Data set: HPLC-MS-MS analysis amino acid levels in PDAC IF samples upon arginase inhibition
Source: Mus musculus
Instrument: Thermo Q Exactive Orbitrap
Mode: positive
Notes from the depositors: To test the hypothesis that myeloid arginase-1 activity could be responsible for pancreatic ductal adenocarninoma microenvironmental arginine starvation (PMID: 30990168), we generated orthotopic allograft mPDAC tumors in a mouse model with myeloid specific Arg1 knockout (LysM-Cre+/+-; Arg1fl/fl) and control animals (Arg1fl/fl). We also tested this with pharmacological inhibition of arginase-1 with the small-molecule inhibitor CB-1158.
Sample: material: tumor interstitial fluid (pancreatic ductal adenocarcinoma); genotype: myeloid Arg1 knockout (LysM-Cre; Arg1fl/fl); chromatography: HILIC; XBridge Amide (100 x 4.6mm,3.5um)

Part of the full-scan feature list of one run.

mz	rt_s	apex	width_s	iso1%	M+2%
196.992	395	4.0e4	11	-	-
281.090	395	3.7e4	6	-	-
163.034	395	3.2e4	6	-	-
231.218	395	3.0e4	7	-	-
240.003	397	2.4e5	9	-	-
255.977	397	2.2e5	10	-	-
81.988	397	2.2e5	76	-	-
262.106	397	1.9e5	7	-	-
298.141	397	1.9e5	7	-	-
319.163	397	1.7e5	9	-	-
194.995	397	1.4e5	13	-	-
121.541	397	1.2e5	7	-	-
282.167	397	1.1e5	7	-	-
170.092	397	1.0e5	9	-	-
146.171	397	9.7e4	24	-	-
112.038	397	8.0e4	7	-	-
213.063	397	7.5e4	6	-	-
266.151	397	7.2e4	9	-	-
321.159	397	7.0e4	7	-	-
338.076	397	6.5e4	6	-	-
140.013	397	5.8e4	10	-	-
264.101	397	5.8e4	6	-	-
331.988	397	5.4e4	16	96	-
156.113	397	4.9e4	14	-	-
272.185	397	4.9e4	10	-	-
124.048	397	4.4e4	7	-	-
250.177	397	4.1e4	7	-	-
111.039	397	3.7e4	7	-	-
213.207	397	3.4e4	7	-	-
109.532	398	4.9e5	7	-	-
164.935	398	4.2e5	9	-	-
148.961	398	4.2e5	9	-	-
121.072	398	3.2e5	9	-	-
119.035	398	3.1e5	7	-	-
83.022	398	2.9e5	9	-	-
132.050	398	2.8e5	7	-	-
100.526	398	2.6e5	7	-	-
236.022	398	2.5e5	14	-	-
110.029	398	2.3e5	7	-	-
139.018	398	2.2e5	33	-	-
262.201	398	2.2e5	10	-	-
132.987	398	2.2e5	9	-	-
181.039	398	1.9e5	9	-	-
100.029	398	1.6e5	7	-	-
140.045	398	1.6e5	9	-	-
141.553	398	1.6e5	7	-	-
91.023	398	1.5e5	7	-	-
98.995	398	1.1e5	11	-	-
255.028	398	1.1e5	11	-	-
231.067	398	1.1e5	7	-	-
321.059	398	1.1e5	9	-	-
346.331	398	1.0e5	10	-	-
200.044	398	8.3e4	9	-	-
122.554	398	8.0e4	7	-	-
62.037	398	7.7e4	10	-	-
190.144	398	7.6e4	10	-	-
120.542	398	7.1e4	7	-	-
251.102	398	6.8e4	10	-	-
215.093	398	6.6e4	6	-	-
240.099	398	6.3e4	6	-	-
224.125	398	5.5e4	6	-	-
166.933	398	5.3e4	10	-	-
164.128	398	5.2e4	13	-	-
97.991	398	5.1e4	23	-	-
198.209	398	4.7e4	10	-	-
122.547	398	4.6e4	7	-	-
497.479	398	4.5e4	29	76	-
78.066	398	4.1e4	10	-	-
265.973	398	3.8e4	10	-	-
257.025	398	3.4e4	7	-	-
247.209	398	3.3e4	9	-	-
175.086	398	3.2e4	17	-	-
150.959	398	3.1e4	6	-	-
203.062	400	6.6e5	14	10	12
260.066	400	5.5e5	11	-	-
170.129	400	5.2e5	14	9	-
218.175	400	3.5e5	9	13	-
320.181	400	3.1e5	14	12	-
112.112	400	2.4e5	27	-	-
242.186	400	1.8e5	7	-	-
147.162	400	1.7e5	26	-	-
216.226	400	1.4e5	29	-	-
239.050	400	1.1e5	14	-	-
279.072	400	1.0e5	9	-	-
195.149	400	1.0e5	9	-	-
244.089	400	9.9e4	13	-	-
217.104	400	8.2e4	20	-	-
238.019	400	8.0e4	13	-	-
452.359	400	7.4e4	6	-	-
244.249	400	6.8e4	13	-	-
162.055	400	5.9e4	10	-	-
183.149	400	5.3e4	36	-	-
271.032	400	5.1e4	6	-	-
263.095	400	4.8e4	7	-	-
75.092	400	4.8e4	23	-	-
223.033	400	4.3e4	9	-	-
111.045	400	4.2e4	14	-	-
123.036	400	4.0e4	6	-	-
251.919	400	3.5e4	16	-	-
150.127	400	3.5e4	6	-	-
205.229	400	3.3e4	11	-	-
222.267	400	2.9e4	16	-	-
159.007	401	4.8e5	17	-	-
219.029	401	3.0e5	17	-	-
260.055	401	2.9e5	17	-	-
248.170	401	2.0e5	34	-	-
218.044	401	1.7e5	17	-	-
232.940	401	8.2e4	20	-	-
214.155	401	8.0e4	9	-	-
156.102	401	7.1e4	9	-	-
227.223	401	5.3e4	26	-	-
219.005	401	5.1e4	14	-	-
185.058	401	5.0e4	44	-	-
227.211	401	5.0e4	9	-	-
284.233	401	4.2e4	19	-	-
192.138	401	3.8e4	13	-	-
234.937	401	3.6e4	16	-	-
283.103	401	3.1e4	10	-	-
143.030	401	3.1e4	11	-	-
256.984	402	2.4e5	22	-	-
304.211	402	2.1e5	9	-	-
436.268	402	1.2e5	9	-	-
225.083	402	9.9e4	20	-	-
202.067	402	6.4e4	20	-	-
186.828	402	5.3e4	26	-	-
188.825	402	4.9e4	24	-	-
259.071	402	4.0e4	16	-	-
252.006	402	3.4e4	7	-	-
267.980	402	3.2e4	7	-	-
176.935	402	2.8e4	9	-	-
160.133	404	4.3e5	9	-	-
241.011	404	1.8e5	12	-	-
89.107	404	6.4e4	33	-	-
225.033	404	5.8e4	10	-	-
341.156	404	4.9e4	9	-	-
239.106	404	4.6e4	12	-	-
153.102	404	4.0e4	10	-	-
206.151	404	3.3e4	6	-	-
184.181	405	1.2e5	34	-	-
253.227	405	8.9e4	9	-	-
302.170	405	7.6e4	16	-	-
181.021	405	5.2e4	17	-	-
234.961	405	4.7e4	10	-	-
235.975	405	4.5e4	20	-	-
225.134	405	4.1e4	23	-	-
138.091	405	4.1e4	23	-	-
172.851	405	4.1e4	26	-	-
200.005	405	3.6e4	10	-	-
251.949	405	3.6e4	20	-	-
114.128	405	3.4e4	7	-	-
268.946	405	3.3e4	10	-	-
250.935	405	2.9e4	12	-	-
316.996	405	2.8e4	6	-	-
148.060	405	2.7e4	9	-	-
206.115	407	2.4e5	9	-	-
126.128	407	2.0e5	9	-	-
269.222	407	1.3e5	14	-	-
286.212	407	9.6e4	10	-	-
220.133	407	7.5e4	7	-	-
139.123	407	6.6e4	26	-	-
230.175	407	6.1e4	10	-	-
169.133	407	5.8e4	23	-	-
244.071	407	5.0e4	6	-	-
191.008	407	4.5e4	9	-	-
208.133	407	4.1e4	6	-	-
228.096	407	3.8e4	6	-	-
189.088	407	3.5e4	6	-	-
276.141	407	3.4e4	9	-	-
258.170	408	6.1e4	27	-	-
256.973	408	5.5e4	14	-	-
226.191	408	5.4e4	7	-	-
284.982	408	5.2e4	7	-	-
252.972	408	4.8e4	13	-	-
359.228	408	4.6e4	14	-	-
225.997	408	3.3e4	11	-	-
199.039	410	7.1e5	19	-	-
294.929	410	3.7e5	13	7	22
264.053	410	2.8e5	9	-	-
185.021	410	1.9e5	20	-	-
297.991	410	1.6e5	19	-	-
191.022	410	9.1e4	9	-	-
232.049	410	7.6e4	9	-	-
216.207	410	7.2e4	27	-	-
139.915	410	5.6e4	24	-	-
280.154	410	5.2e4	6	-	-
236.915	410	5.0e4	13	-	-
378.071	410	4.8e4	6	-	-
322.938	410	4.6e4	6	-	-
254.911	410	4.5e4	13	-	-
319.164	410	4.5e4	10	-	-
175.045	410	3.9e4	6	-	-
392.906	410	3.9e4	10	-	-
420.969	410	3.6e4	11	-	-
87.092	410	2.9e4	11	-	-
241.972	410	2.8e4	9	-	-
278.955	411	6.9e5	14	5	-
196.952	411	4.6e5	16	-	-
232.202	411	4.5e5	8	-	-
234.917	411	2.4e5	13	-	-
183.061	411	2.4e5	19	-	-
223.273	411	1.8e5	29	-	-
158.012	411	1.7e5	20	-	-
161.032	411	1.4e5	10	-	-
94.930	411	1.3e5	26	-	-
78.956	411	1.2e5	13	-	-
376.931	411	1.2e5	11	-	-
201.026	411	1.1e5	19	-	-
160.901	411	1.1e5	11	-	-
316.161	411	9.7e4	9	-	-
206.027	411	9.5e4	16	-	-
188.175	411	7.4e4	26	-	-
204.220	411	7.3e4	9	-	-
258.108	411	7.0e4	8	-	-
316.919	411	6.7e4	10	-	-
338.966	411	6.3e4	13	-	-
158.996	411	6.3e4	19	-	-
259.060	411	6.2e4	17	-	-
144.927	411	6.2e4	10	-	-
436.943	411	5.6e4	10	-	-
176.875	411	5.2e4	14	-	-
137.189	411	4.0e4	21	-	-
214.962	411	3.9e4	11	-	-
150.977	411	3.8e4	14	-	-
270.885	411	3.5e4	12	-	-
198.106	411	3.4e4	8	-	-
229.141	411	3.2e4	29	-	-
135.003	411	3.2e4	9	-	-
270.982	411	3.2e4	10	-	-
157.133	411	3.1e4	10	-	-
88.112	411	3.0e4	12	-	-
218.943	413	7.8e5	13	5	14
202.969	413	6.4e5	11	-	-
211.273	413	6.0e5	24	-	-
186.995	413	3.4e5	13	-	-
184.064	413	1.9e5	8	-	-
167.048	413	1.6e5	20	-	-
360.957	413	1.6e5	11	-	-
300.946	413	1.5e5	10	-	-
284.972	413	1.2e5	10	-	-
210.267	413	9.5e4	11	-	-
146.159	413	9.0e4	23	-	-
227.970	413	8.9e4	10	-	-
205.064	413	8.0e4	8	-	-
110.060	413	3.7e4	81	-	-
268.998	413	3.5e4	7	-	-
198.989	413	3.0e4	10	-	-
153.064	413	2.9e4	14	-	-
122.081	414	8.7e5	56	5	-
284.125	414	4.2e5	7	-	-
268.151	414	3.3e5	7	-	-
262.982	414	3.2e5	14	-	-
136.062	414	2.7e5	23	-	-
175.999	414	2.5e5	8	-	-
206.077	414	2.3e5	17	-	-
201.065	414	1.8e5	8	-	-
185.091	414	1.7e5	8	-	-
218.033	414	1.6e5	17	-	-
115.050	414	1.5e5	17	-	-
243.944	414	9.3e4	8	-	-
332.990	414	9.0e4	6	-	-
214.955	414	8.3e4	6	-	-
344.983	414	7.2e4	11	-	-
247.003	414	6.9e4	13	-	-
114.061	414	6.7e4	7	-	-
213.159	414	6.2e4	10	-	-
227.069	414	6.1e4	7	-	-
198.981	414	5.8e4	6	-	-
161.992	414	5.6e4	8	-	-
338.976	414	5.0e4	13	-	-
132.077	414	4.3e4	14	-	-
358.011	414	4.1e4	16	-	-
204.967	414	4.0e4	10	-	-
134.117	414	4.0e4	30	-	-
148.042	414	3.6e4	16	-	-
122.945	414	3.2e4	7	-	-
115.069	415	8.7e5	4	-	-
200.054	415	6.9e5	8	-	-
212.957	415	6.7e5	7	-	-
146.019	415	4.1e5	13	-	-
181.010	415	3.4e5	7	-	-
163.109	415	3.1e5	8	-	-
178.072	415	2.6e5	8	-	-
276.040	415	2.5e5	8	-	-
120.103	415	2.5e5	10	-	-
235.013	415	1.9e5	7	-	-
467.189	415	1.9e5	6	-	-
184.045	415	1.5e5	17	-	-
240.065	415	1.4e5	21	-	-
295.034	415	1.4e5	7	-	-
166.051	415	1.3e5	17	-	-
174.994	415	1.2e5	7	-	-
160.025	415	1.2e5	8	-	-
177.074	415	1.1e5	7	-	-
180.032	415	8.9e4	10	-	-
317.016	415	7.7e4	6	-	-
180.042	415	7.7e4	10	-	-
180.987	415	7.0e4	11	-	-
224.088	415	6.8e4	19	-	-
127.123	415	6.4e4	26	-	-
166.054	415	6.2e4	19	-	-
204.016	415	6.0e4	17	-	-
182.025	415	5.6e4	20	-	-
272.086	415	5.4e4	6	-	-
215.931	415	5.2e4	17	-	-
379.993	415	4.8e4	11	-	-
308.946	415	4.6e4	6	-	-
245.042	415	4.6e4	17	-	-
149.071	415	3.8e4	11	-	-
134.071	415	3.5e4	9	-	-
157.170	415	3.2e4	11	-	-
137.051	417	8.7e5	8	5	11
311.039	417	8.4e5	8	9	-
101.071	417	5.3e5	23	-	-
121.040	417	5.2e5	11	-	-
137.052	417	4.1e5	10	10	24
114.893	417	3.9e5	37	-	-
192.159	417	3.6e5	10	-	-
98.919	417	2.6e5	13	-	-
129.102	417	2.4e5	49	-	-
225.072	417	2.1e5	19	-	-
188.128	417	1.6e5	8	-	-
173.116	417	1.5e5	6	-	-
260.044	417	1.4e5	17	-	-
262.201	417	1.3e5	10	-	-
451.214	417	1.2e5	6	-	-
170.117	417	1.2e5	11	-	-
339.017	417	1.2e5	19	-	-
98.975	417	1.1e5	49	-	-
137.796	417	1.0e5	4	-	-
286.248	417	9.7e4	34	-	-
121.974	417	6.4e4	13	-	-
245.115	417	6.3e4	41	-	-
116.891	417	6.2e4	36	-	-
170.854	417	5.6e4	26	-	-
82.026	417	5.3e4	33	-	-
248.163	417	4.4e4	31	-	-
170.081	417	4.3e4	10	-	-
226.048	417	4.2e4	20	-	-
305.156	417	4.2e4	14	-	-
147.112	417	3.0e4	29	-	-
194.117	418	8.3e5	9	-	-
124.087	418	8.0e5	10	7	-
153.090	418	7.4e5	7	-	-
117.113	418	7.3e5	6	-	-
137.041	418	7.1e5	7	-	-
295.066	418	6.6e5	8	12	-
345.249	418	5.4e5	6	-	-
126.066	418	3.8e5	7	-	-
402.233	418	3.0e5	6	-	-
199.180	418	3.0e5	7	12	-
115.063	418	2.9e5	7	-	-
155.087	418	2.4e5	7	-	-
242.113	418	2.2e5	6	-	-
111.092	418	2.0e5	30	-	-
266.138	418	1.8e5	6	-	-
196.096	418	1.8e5	7	-	-
213.934	418	1.7e5	17	-	-
407.187	418	1.6e5	6	-	-
446.258	418	1.5e5	6	-	-
137.035	418	1.5e5	7	-	-
213.196	418	1.4e5	7	-	-
274.164	418	1.4e5	6	-	-
146.117	418	1.3e5	12	-	-
251.101	418	1.2e5	6	-	-
197.960	418	1.2e5	7	-	-
238.987	418	1.0e5	7	-	-
86.071	418	9.8e4	8	-	-
214.942	418	9.3e4	6	-	-
230.916	418	8.2e4	6	-	-
104.107	418	8.2e4	34	-	-
290.159	418	7.9e4	6	-	-
60.058	418	7.0e4	9	-	-
232.913	418	6.8e4	6	-	-
261.131	418	6.6e4	10	-	-
300.166	418	6.2e4	6	-	-
141.102	418	6.2e4	36	-	-
287.196	418	6.1e4	6	-	-
300.180	418	5.9e4	6	-	-
119.035	418	5.8e4	10	-	-
110.035	418	5.3e4	8	-	-
490.285	418	4.8e4	10	-	-
216.939	418	4.8e4	6	-	-
187.096	418	4.6e4	4	-	-
148.133	418	4.6e4	14	-	-
73.076	418	4.2e4	64	-	-
323.039	418	4.2e4	17	-	-
228.232	418	4.1e4	21	-	-
125.107	418	4.1e4	67	-	-
178.123	418	4.1e4	13	-	-
246.784	418	3.4e4	21	-	-
166.072	420	4.8e5	7	-	-
156.984	420	2.3e5	9	-	-
137.027	420	1.8e5	13	-	-
211.984	420	1.5e5	10	-	-
236.150	420	1.3e5	4	-	-
263.139	420	1.1e5	9	-	-
143.081	420	7.7e4	13	-	-
170.957	420	7.3e4	9	-	-
239.211	420	6.9e4	6	-	-
189.890	420	6.1e4	6	-	-
